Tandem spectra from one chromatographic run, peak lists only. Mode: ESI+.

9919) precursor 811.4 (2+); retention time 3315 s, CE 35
666.1/14.1
680.1/48.6
681.0/8.0
722.6/14.4
727.7/4.6
736.6/100.0
737.4/15.2
787.8/9.3
788.5/12.2
793.1/7.8
794.0/4.9
801.9/3.3
994.4/4.0
1065.5/6.0
1066.5/5.3
1164.5/14.1
1165.5/11.4
1166.5/3.2
1221.5/6.3
1222.5/4.6

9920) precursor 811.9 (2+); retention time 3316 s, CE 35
666.2/9.0
666.8/10.5
680.2/32.6
680.9/60.4
722.7/4.4
723.4/13.0
724.1/4.2
728.1/6.8
736.7/41.4
737.3/100.0
738.0/23.6
788.9/29.7
793.7/6.6
794.3/14.8
1066.6/7.8
1067.5/6.2
1164.6/8.6
1165.6/15.3
1166.6/19.4
1167.6/4.2
1222.6/5.0
1223.5/8.8

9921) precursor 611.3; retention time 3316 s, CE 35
195.1/16.0
196.2/8.4
236.3/7.2
237.3/4.8
366.2/14.4
367.2/10.9
368.1/7.0
369.2/10.9
370.2/9.2
397.2/33.5
398.2/73.5
399.2/83.6
436.3/7.4
437.1/8.5
438.1/10.7
448.1/24.0
449.2/78.7
450.2/100.0
578.6/13.2
579.3/39.4
593.3/6.4
594.3/5.3

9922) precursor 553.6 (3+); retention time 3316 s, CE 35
425.9/14.9
504.7/13.0
510.5/15.4
532.4/23.4
533.7/32.0
538.3/16.4
541.8/25.3
547.6/21.9
575.5/45.4
622.0/24.5
623.0/20.0
631.7/31.3
632.5/36.9
676.5/24.8
681.9/29.9
683.1/15.2
690.5/100.0
691.5/14.7
701.5/24.5
724.7/19.6
733.2/23.6
747.2/14.3

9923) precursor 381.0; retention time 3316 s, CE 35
312.0/31.8
313.0/100.0

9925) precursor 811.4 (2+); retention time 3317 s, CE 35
666.5/17.6
680.4/59.6
681.4/3.2
722.8/14.1
723.6/3.1
728.1/4.6
736.8/100.0
737.5/31.6
788.5/22.1
793.6/10.8
994.4/3.2
995.5/4.6
1066.5/6.9
1164.5/8.5
1165.5/20.5
1166.5/4.7
1221.6/3.8
1222.5/9.4
1223.7/3.2

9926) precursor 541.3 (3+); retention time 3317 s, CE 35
491.3/10.8
497.8/4.0
509.7/8.5
525.6/4.0
680.0/4.3
736.5/100.0

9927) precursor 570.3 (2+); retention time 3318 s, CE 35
483.1/6.5
491.8/3.1
505.9/7.6
539.3/4.2
541.5/100.0
561.6/10.0

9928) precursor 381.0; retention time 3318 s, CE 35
312.0/32.7
312.9/100.0

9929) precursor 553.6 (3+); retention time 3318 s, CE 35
457.2/13.5
460.7/14.8
467.9/18.6
481.2/20.7
504.8/14.3
533.7/34.5
541.8/28.5
547.2/16.5
575.3/36.1
587.9/13.5
621.9/17.1
622.9/22.4
632.0/48.8
668.4/16.9
676.5/34.9
690.6/100.0
691.4/22.6
701.4/22.5
724.9/13.6
732.8/20.7
733.6/14.4
747.1/17.1

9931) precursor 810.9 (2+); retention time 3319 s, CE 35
308.1/3.9
456.2/4.9
666.0/25.4
680.1/100.0
722.7/21.0
727.3/5.2
736.3/98.5
736.9/90.1
788.1/36.0
788.9/3.4
793.3/13.1
994.4/6.3
1065.5/13.5
1066.4/7.7
1164.5/30.7
1165.5/16.8
1221.6/13.0
1222.6/6.1

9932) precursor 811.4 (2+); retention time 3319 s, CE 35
666.2/13.5
666.9/4.3
680.2/42.5
680.9/17.5
722.9/15.2
723.6/3.9
728.6/3.2
736.7/100.0
737.4/33.2
788.5/20.9
793.6/12.2
995.5/3.6
1065.5/3.4
1066.5/7.8
1164.5/8.6
1165.5/19.0
1166.5/6.3
1221.6/3.7
1222.6/7.6
1223.5/3.1

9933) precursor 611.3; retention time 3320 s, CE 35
195.2/11.7
196.2/11.4
197.3/5.7
236.2/8.2
365.3/5.7
366.2/8.8
367.2/9.2
368.3/7.2
369.1/12.3
370.3/7.4
397.2/38.9
398.2/74.0
399.3/84.8
436.4/7.2
437.2/10.0
438.2/12.3
448.2/16.1
449.2/77.9
450.2/100.0
578.2/7.3
579.3/35.1
593.3/6.4

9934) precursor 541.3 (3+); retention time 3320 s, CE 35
491.4/12.6
497.9/5.6
509.7/7.4
525.4/4.2
680.0/5.7
736.5/100.0

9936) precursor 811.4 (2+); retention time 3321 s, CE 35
456.2/3.4
666.4/17.1
679.8/11.9
680.5/53.9
681.4/4.3
723.1/15.2
728.2/8.2
736.8/100.0
737.6/36.9
788.6/26.5
793.3/7.5
794.0/12.1
802.1/3.5
994.5/3.3
995.5/3.4
1065.5/3.8
1066.5/8.0
1164.4/5.2
1165.5/21.0
1166.5/7.0
1222.7/9.1
1223.6/3.2

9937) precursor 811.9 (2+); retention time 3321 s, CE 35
666.1/8.8
666.9/11.0
680.2/26.9
680.9/47.2
722.7/5.6
723.5/14.7
728.6/7.6
736.8/47.8
737.5/100.0
788.8/24.4
789.6/5.0
794.0/13.4
1065.5/3.0
1066.5/4.6
1067.5/4.8
1164.7/5.1
1165.6/12.8
1166.6/13.3
1167.6/3.3
1222.5/3.2
1223.5/6.8

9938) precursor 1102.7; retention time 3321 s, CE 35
338.9/8.6
391.3/5.2
485.3/25.6
486.4/24.2
487.2/7.3
536.3/4.4
537.4/5.0
607.2/5.6
608.3/6.5
647.2/18.8
648.3/26.4
665.2/71.9
666.2/100.0
746.3/4.9
834.8/6.5
875.4/4.6
891.2/4.9
892.3/12.9
893.4/10.1
971.3/14.6
1044.4/27.4
1084.5/57.2

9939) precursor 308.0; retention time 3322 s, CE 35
175.2/9.1
180.1/4.0
202.0/30.2
208.2/8.1
209.2/8.7
244.1/95.0
245.1/11.8
266.0/39.2
280.0/100.0

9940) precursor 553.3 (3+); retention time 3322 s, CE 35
425.9/27.5
451.4/20.2
457.0/34.6
460.6/22.9
473.7/19.7
481.1/22.0
498.3/16.1
533.5/22.4
538.8/18.3
541.6/28.5
542.3/31.1
575.5/63.9
621.7/28.8
622.5/24.2
632.0/98.2
676.5/58.8
681.6/26.5
690.2/100.0
691.0/86.2
701.5/46.7
733.0/43.2
747.1/26.9

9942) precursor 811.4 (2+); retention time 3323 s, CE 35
665.8/6.3
666.5/10.0
679.8/18.4
680.5/37.5
722.7/13.5
723.4/3.4
727.7/4.5
736.7/100.0
737.5/16.2
788.2/18.4
789.0/5.9
793.3/4.4
794.0/8.2
1065.5/5.7
1066.4/5.5
1164.5/10.5
1165.5/14.3
1166.6/4.5
1221.5/5.5
1222.6/6.3

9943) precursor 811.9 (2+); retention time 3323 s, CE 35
308.2/3.7
666.2/8.0
667.0/9.9
680.1/24.5
681.0/49.6
722.5/5.3
723.5/15.0
728.2/4.5
728.9/3.9
736.7/37.1
737.4/100.0
788.9/25.1
793.8/6.3
794.5/6.0
995.4/3.3
1066.5/5.9
1067.5/5.2
1164.7/6.5
1165.6/14.1
1166.5/15.1
1222.5/4.1
1223.5/7.7

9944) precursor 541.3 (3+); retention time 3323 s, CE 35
491.4/16.1
497.8/3.9
509.6/8.2
525.6/4.5
736.5/100.0

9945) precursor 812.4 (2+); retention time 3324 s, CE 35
666.5/12.7
667.4/6.4
680.5/38.6
681.3/40.6
682.2/5.8
722.7/4.3
723.8/19.7
728.8/4.4
737.1/70.8
737.8/100.0
738.5/22.2
789.5/33.1
794.0/5.1
794.9/10.9
1066.6/4.7
1067.5/5.8
1068.6/4.6
1165.6/10.1
1166.5/13.9
1167.5/17.7
1222.7/4.2
1223.7/5.3

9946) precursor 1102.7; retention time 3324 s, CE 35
372.2/5.0
485.4/30.7
486.2/26.5
487.2/6.0
514.2/7.2
536.1/4.8
599.3/5.4
607.3/11.0
608.2/11.9
647.2/13.1
648.1/33.8
665.3/79.1
666.3/100.0
746.4/6.1
874.4/5.1
892.5/14.4
893.4/7.7
971.6/6.7
989.5/10.8
1044.4/39.0
1074.7/4.9
1084.6/48.3

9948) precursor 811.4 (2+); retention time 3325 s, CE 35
666.2/18.2
667.1/3.9
680.2/54.0
681.0/18.1
722.8/13.6
723.5/5.0
727.8/4.6
736.7/100.0
737.5/38.5
788.5/23.3
793.8/8.0
995.5/3.8
1065.5/4.3
1066.6/8.4
1164.7/11.1
1165.5/17.0
1166.5/7.1
1221.7/3.9
1222.6/7.2
1223.8/3.9
1359.7/3.1

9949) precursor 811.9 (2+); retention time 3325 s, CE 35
666.1/9.7
667.0/14.3
680.2/32.9
680.9/49.2
723.2/16.2
727.8/3.2
728.6/3.5
736.7/48.9
737.5/100.0
788.8/26.4
789.5/4.6
794.0/13.5
802.3/3.4
995.5/3.3
1066.4/7.1
1067.4/6.6
1164.5/5.4
1165.5/14.1
1166.5/16.8
1222.6/6.8
1223.6/8.2

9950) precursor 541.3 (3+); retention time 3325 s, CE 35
491.3/11.6
497.9/4.0
509.6/9.3
525.5/6.2
680.0/5.9
736.5/100.0

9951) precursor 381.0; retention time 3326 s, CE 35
312.0/35.6
313.0/100.0

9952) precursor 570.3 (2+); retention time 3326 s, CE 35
492.0/4.1
505.7/4.5
539.3/3.6
541.5/100.0
561.3/6.5
561.9/4.9

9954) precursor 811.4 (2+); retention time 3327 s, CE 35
666.2/15.7
667.1/3.7
679.8/15.7
680.5/45.9
722.7/10.6
723.4/4.0
727.9/3.5
736.3/20.0
737.0/100.0
787.9/3.9
788.5/16.0
793.5/9.6
995.4/3.4
1065.5/5.1
1066.6/4.6
1164.5/11.3
1165.5/14.5
1166.6/3.6
1221.5/3.6
1222.5/9.7
1223.6/3.3

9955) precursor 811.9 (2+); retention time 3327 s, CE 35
666.7/14.0
680.1/22.3
680.9/48.1
723.1/16.4
724.0/3.7
728.2/5.4
729.0/4.2
736.7/35.0
737.4/100.0
788.8/20.5
789.4/5.8
794.0/13.2
995.4/4.1
996.5/3.5
1066.5/6.2
1067.5/5.8
1164.5/4.7
1165.5/13.3
1166.5/16.5
1167.6/4.1
1222.6/5.8
1223.6/6.9

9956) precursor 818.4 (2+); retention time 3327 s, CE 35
642.4/4.9
666.0/15.3
680.0/44.8
688.1/5.8
722.5/12.6
736.4/53.8
737.0/13.9
744.5/11.2
777.4/10.3
778.1/45.5
786.5/100.0
800.8/16.3
801.5/7.5
808.5/6.0
994.4/11.3
1065.5/23.0
1066.3/8.4
1164.5/38.9
1165.6/17.7
1221.6/15.6
1222.6/6.2
1358.6/5.1

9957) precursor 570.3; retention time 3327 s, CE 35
483.0/5.0
491.8/3.5
506.0/6.5
539.6/7.2
541.5/100.0
548.5/3.7
561.6/12.8

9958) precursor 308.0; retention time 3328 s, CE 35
175.1/9.6
180.1/4.3
202.0/28.9
208.1/7.8
209.2/8.8
244.0/88.3
245.0/13.3
265.9/48.5
280.0/100.0

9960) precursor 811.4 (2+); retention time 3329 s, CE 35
308.2/3.4
666.2/17.5
667.1/3.0
680.2/53.0
681.0/13.7
722.7/15.3
723.4/5.2
736.3/17.4
737.0/100.0
738.0/4.7
788.3/15.9
789.0/9.4
793.6/11.0
994.4/3.1
995.5/3.5
1065.4/5.6
1066.5/8.7
1164.6/12.3
1165.5/17.3
1166.6/3.8
1221.6/4.3
1222.6/7.8

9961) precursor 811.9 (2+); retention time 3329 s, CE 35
308.2/3.0
666.1/10.7
666.9/10.5
679.9/13.1
680.7/41.0
681.4/9.9
722.5/5.3
723.4/10.3
728.1/7.4
736.7/36.1
737.5/100.0
789.0/18.9
793.7/6.7
794.6/6.7
996.4/3.5
1066.6/5.6
1067.6/4.6
1164.6/4.5
1165.4/7.6
1166.6/11.8
1167.5/3.7
1223.5/8.1

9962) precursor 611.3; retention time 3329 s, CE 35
195.1/13.9
196.1/9.1
237.3/6.8
365.2/4.7
366.2/10.2
367.2/12.1
368.2/8.4
369.2/9.4
370.3/9.1
397.2/43.5
398.2/70.6
399.3/90.5
436.2/5.1
437.1/11.0
438.1/13.7
448.3/30.0
449.3/82.8
450.2/100.0
578.2/8.9
579.2/46.3
593.3/6.2
594.3/5.2

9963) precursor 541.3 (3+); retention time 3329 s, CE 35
491.3/13.8
509.6/9.4
525.8/5.3
680.1/5.8
736.5/100.0
737.5/6.4

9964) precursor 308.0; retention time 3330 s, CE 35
175.1/8.1
202.1/26.6
208.1/7.0
209.2/9.4
244.1/84.7
245.1/14.0
265.9/41.7
280.1/100.0

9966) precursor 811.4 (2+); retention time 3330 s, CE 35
666.3/11.5
680.3/43.6
681.0/13.1
722.7/13.6
723.7/5.7
727.7/4.4
728.5/4.2
736.9/100.0
737.8/4.4
788.3/12.9
789.0/7.0
793.6/5.7
994.5/3.8
1065.6/5.2
1066.4/7.3
1164.6/9.6
1165.5/17.1
1166.5/5.4
1221.6/3.0
1222.5/8.3

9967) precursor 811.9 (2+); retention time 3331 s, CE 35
666.2/7.5
667.0/14.4
680.2/29.8
681.0/44.2
722.8/5.7
723.4/10.8
724.0/3.2
728.5/8.4
736.7/42.2
737.4/100.0
738.7/3.3
788.8/19.3
789.5/5.2
794.2/11.5
1065.4/3.5
1066.5/6.4
1067.5/4.5
1164.5/5.0
1165.5/12.0
1166.5/14.5
1222.6/4.7
1223.5/6.0

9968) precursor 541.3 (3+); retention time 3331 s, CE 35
491.4/13.5
497.8/4.7
509.7/11.2
525.5/5.7
680.0/5.6
736.5/100.0
737.4/4.3

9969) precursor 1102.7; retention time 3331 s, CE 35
339.3/6.2
357.2/4.4
485.3/16.0
486.3/15.1
487.2/4.9
504.2/5.6
514.3/4.4
515.3/6.6
607.5/9.4
608.4/11.2
647.2/25.9
648.2/32.9
665.3/73.9
666.2/100.0
834.7/6.5
892.2/6.0
893.3/12.2
971.4/5.7
989.3/4.4
1044.3/33.3
1084.0/4.5
1084.6/44.2

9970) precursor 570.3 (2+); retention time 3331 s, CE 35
483.0/5.3
492.0/4.7
505.8/4.9
539.6/6.9
541.5/100.0
561.5/12.1

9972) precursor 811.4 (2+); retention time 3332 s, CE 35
666.3/10.9
680.2/48.3
681.0/13.1
722.7/11.8
723.5/3.7
727.7/4.8
736.3/16.4
737.0/100.0
788.5/16.9
793.5/10.1
1065.4/4.3
1066.4/6.3
1164.6/5.9
1165.5/17.5
1166.5/5.7
1221.5/3.8
1222.5/6.7

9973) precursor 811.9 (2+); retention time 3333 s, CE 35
666.1/8.4
666.8/14.7
680.2/32.4
680.9/58.6
681.8/3.9
722.6/7.0
723.4/12.7
728.8/5.2
736.7/45.0
737.5/100.0
788.9/35.1
794.0/14.2
794.9/3.2
995.6/6.0
1066.3/6.0
1067.5/7.7
1164.5/4.9
1165.5/11.9
1166.5/17.4
1167.5/4.8
1222.5/5.5
1223.6/7.1

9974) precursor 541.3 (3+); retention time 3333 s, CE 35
491.3/12.5
497.7/4.3
509.6/9.0
525.7/4.7
679.8/3.3
736.5/100.0

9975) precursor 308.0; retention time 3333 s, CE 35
175.1/6.7
180.2/3.9
202.1/27.4
208.1/6.0
209.1/10.4
238.1/3.1
244.1/94.4
245.0/12.2
266.0/52.6
280.0/100.0

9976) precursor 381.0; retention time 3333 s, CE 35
312.0/34.0
313.0/100.0

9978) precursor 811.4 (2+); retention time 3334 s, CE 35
666.1/13.6
666.8/4.7
679.8/13.9
680.5/60.8
722.4/3.9
723.0/14.5
728.4/5.1
736.7/100.0
737.5/26.1
788.6/20.9
793.4/11.0
794.5/3.2
801.9/3.2
995.4/3.9
1065.5/5.9
1066.5/9.4
1164.5/9.9
1165.5/17.2
1166.5/8.2
1221.6/3.6
1222.6/10.5
1223.6/3.1

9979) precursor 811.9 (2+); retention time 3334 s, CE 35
666.0/4.3
666.7/17.0
667.4/3.9
680.2/22.9
680.9/51.3
722.6/3.2
723.4/13.7
728.2/4.0
728.8/7.3
736.8/50.7
737.5/100.0
738.5/3.1
789.0/23.9
794.1/11.7
1066.5/5.3
1067.5/4.8
1164.5/7.0
1165.6/16.9
1166.5/13.7
1221.5/3.1
1222.6/6.9
1223.6/6.2

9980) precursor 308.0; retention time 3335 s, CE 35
175.1/8.1
202.1/28.6
208.1/6.8
209.1/9.4
238.1/3.1
244.1/93.4
245.1/12.7
266.0/39.4
280.0/100.0

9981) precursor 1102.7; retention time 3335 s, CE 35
339.1/4.9
485.2/25.4
486.3/21.9
487.3/6.1
504.2/4.4
607.2/5.2
608.3/8.2
647.3/25.2
648.3/24.1
665.2/59.2
666.3/100.0
746.6/6.5
874.4/4.2
891.8/4.6
892.6/5.6
893.3/10.9
971.5/15.0
989.3/6.7
1043.9/5.4
1044.6/23.2
1084.0/5.6
1084.7/45.3

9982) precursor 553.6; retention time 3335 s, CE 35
425.8/58.2
451.3/42.9
457.1/51.1
460.7/30.8
468.0/45.8
481.1/28.7
489.1/27.0
490.0/40.1
495.0/26.6
498.1/22.0
504.7/24.7
518.5/27.7
519.8/35.2
527.6/40.6
529.2/40.7
529.9/41.0
532.4/68.1
533.6/91.1
539.1/36.5
542.0/100.0
542.7/20.8
547.5/59.4

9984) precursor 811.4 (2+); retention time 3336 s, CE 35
666.2/11.7
666.9/4.0
680.3/53.2
681.0/14.9
723.0/18.2
728.2/7.4
736.8/100.0
737.5/29.7
788.5/17.8
793.6/9.9
995.4/5.5
1065.6/4.0
1066.5/6.1
1164.6/11.3
1165.5/18.8
1166.6/5.6
1222.5/8.1

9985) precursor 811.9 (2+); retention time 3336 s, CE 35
666.8/14.2
680.2/20.1
680.9/39.8
722.9/5.6
723.6/10.1
728.3/3.4
737.2/100.0
738.0/13.9
788.9/18.6
793.8/4.5
794.5/6.6
1066.6/4.3
1067.5/4.8
1164.5/5.0
1165.5/9.6
1166.5/13.9
1222.6/3.7
1223.5/5.6

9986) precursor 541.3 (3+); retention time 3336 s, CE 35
491.4/11.6
497.9/4.7
509.6/9.8
525.6/5.5
680.0/6.8
736.5/100.0
737.4/3.1

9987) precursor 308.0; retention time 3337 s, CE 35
175.0/7.7
180.0/4.5
202.0/31.5
208.2/7.0
209.2/9.1
222.9/3.1
237.9/3.1
244.0/86.5
245.0/12.1
265.9/52.9
280.0/100.0

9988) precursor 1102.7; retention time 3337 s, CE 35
485.2/20.5
486.3/19.3
487.3/7.6
504.3/5.9
515.3/9.2
536.1/4.9
607.3/15.3
608.3/12.1
633.3/5.3
647.2/20.2
648.3/35.4
665.2/69.8
666.3/100.0
860.2/6.7
891.6/5.1
892.5/9.5
893.5/10.5
971.5/10.6
989.6/7.9
1044.5/31.3
1074.4/10.0
1084.6/51.9

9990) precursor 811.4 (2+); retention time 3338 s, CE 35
666.1/13.4
680.1/50.1
680.9/7.6
722.6/15.6
727.7/4.4
736.6/100.0
737.4/13.7
788.1/18.1
788.9/3.7
793.2/7.5
794.0/3.5
801.6/3.2
994.4/4.1
1065.4/7.9
1066.5/3.9
1164.5/16.1
1165.5/10.2
1166.6/3.2
1221.6/7.0
1222.6/4.9

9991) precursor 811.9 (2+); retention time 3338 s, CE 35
666.6/16.6
667.4/4.4
679.7/5.6
680.6/62.1
681.5/11.1
723.2/14.8
728.6/7.8
736.7/40.5
737.6/100.0
788.8/22.5
789.4/6.9
794.2/12.8
802.4/4.1
996.5/3.3
1065.5/4.0
1066.5/7.1
1067.5/3.9
1164.4/5.8
1165.5/11.3
1166.5/16.7
1222.5/6.8
1223.6/7.5

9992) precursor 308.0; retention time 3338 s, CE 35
175.1/8.9
180.2/5.0
202.1/30.5
208.1/6.9
209.1/9.0
238.1/3.6
244.0/94.5
245.2/12.1
266.0/52.3
280.0/100.0

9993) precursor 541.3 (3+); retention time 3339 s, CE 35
491.4/11.4
497.7/3.9
509.7/7.6
525.6/5.8
680.4/3.1
736.5/100.0
737.4/3.5

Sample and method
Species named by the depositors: Spinacia oleracea
Acquired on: LTQ-FT (Thermo Fisher Scientific)
Sample: organism: Spinacia oleracea; cultivar: Nihon; tissue: leaf
Data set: Comparison of leaf metabolites among spinach varieties
